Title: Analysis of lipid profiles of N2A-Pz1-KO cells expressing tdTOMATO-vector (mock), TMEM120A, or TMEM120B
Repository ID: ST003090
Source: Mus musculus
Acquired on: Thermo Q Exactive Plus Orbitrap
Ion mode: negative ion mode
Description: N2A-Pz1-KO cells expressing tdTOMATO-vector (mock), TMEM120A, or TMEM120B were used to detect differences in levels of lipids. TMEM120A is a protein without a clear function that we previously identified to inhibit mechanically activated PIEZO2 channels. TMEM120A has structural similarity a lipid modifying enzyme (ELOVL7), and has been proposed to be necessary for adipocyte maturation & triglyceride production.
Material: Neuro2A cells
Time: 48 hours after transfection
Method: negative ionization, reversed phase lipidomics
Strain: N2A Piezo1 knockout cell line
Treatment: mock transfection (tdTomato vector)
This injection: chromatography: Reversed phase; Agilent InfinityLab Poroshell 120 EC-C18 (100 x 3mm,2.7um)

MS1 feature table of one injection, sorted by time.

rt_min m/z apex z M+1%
22.36 218.0313 1.2e5 - -
22.37 788.5475 3.0e5 1 46
22.37 262.0382 4.5e4 - -
22.38 482.2548 2.2e5 2 58
22.38 470.2547 2.0e5 2 51
22.38 483.2631 1.4e5 2 55
22.38 760.5167 7.5e4 1 42
22.38 816.5785 7.3e4 - -
22.38 786.5320 4.8e4 1 45
22.38 814.5634 4.6e4 - -
22.39 471.2629 1.7e5 2 54
22.39 834.5311 5.9e4 1 61
22.40 484.2708 1.2e5 2 49
22.41 481.2470 5.0e4 2 56
22.41 218.0313 1.0e5 - -
22.42 220.9961 8.4e4 - -
22.44 818.3106 1.1e5 1 39
22.45 457.2471 6.5e4 2 43
22.47 220.9960 1.2e5 - -
22.47 338.1320 4.7e4 - -
22.50 202.9876 1.1e5 - -
22.50 234.9760 1.0e5 - -
22.54 202.9876 1.3e5 - -
22.59 202.0265 3.3e5 - -
22.60 202.9876 1.7e5 - -
22.64 441.0179 6.1e4 - -
22.65 523.0208 4.9e4 1 25
22.66 359.0147 2.3e5 1 14
22.67 236.9924 7.6e4 - -
22.68 232.0140 7.0e4 - -
22.69 234.9759 2.2e5 - -
22.70 218.9991 1.0e5 - -
22.72 614.9851 5.2e4 - -
22.73 218.9991 1.1e5 1 7
22.76 219.0073 1.8e5 - -
22.76 235.9737 1.4e5 - -
22.77 532.9814 4.8e4 - -
22.78 254.9494 6.2e4 - -
22.79 284.9906 7.2e4 - -
22.83 235.9737 1.4e5 - -
22.86 202.9876 2.3e5 - -
22.90 227.0133 1.5e5 - -
22.90 221.0247 8.9e4 - -
22.92 203.0232 1.7e5 - -
22.97 242.9665 8.5e4 - -
22.99 234.9759 1.5e5 - -
23.01 226.0169 1.0e5 - -
23.03 218.9722 6.2e4 - -
23.05 234.9759 1.3e5 - -
23.06 203.0232 1.5e5 - -
23.09 254.9391 4.6e4 - -
23.10 203.0232 1.4e5 - -
23.13 254.9392 5.4e4 - -
23.19 218.9722 7.1e4 - -
23.24 203.0232 1.5e5 - -
23.29 224.0206 5.0e4 - -
23.32 229.0096 1.0e5 - -
23.34 203.0232 1.5e5 - -
23.35 226.0170 1.1e5 - -
23.40 234.9759 1.0e5 1 11
23.42 240.9835 7.9e4 - -
23.43 234.9759 1.0e5 - -
23.45 203.0232 1.4e5 - -
23.50 202.0264 1.3e5 - -
23.50 229.0096 1.0e5 - -
23.51 234.9759 1.0e5 - -
23.54 218.9722 6.9e4 - -
23.55 220.9687 7.0e4 - -
23.62 202.0264 1.3e5 - -
23.62 218.9991 6.5e4 - -
23.63 234.9759 1.1e5 - -
23.65 203.0232 1.4e5 - -
23.68 240.9834 7.8e4 - -
23.72 234.9759 1.1e5 - -
23.82 234.9758 1.0e5 - -
23.91 234.9758 1.0e5 - -
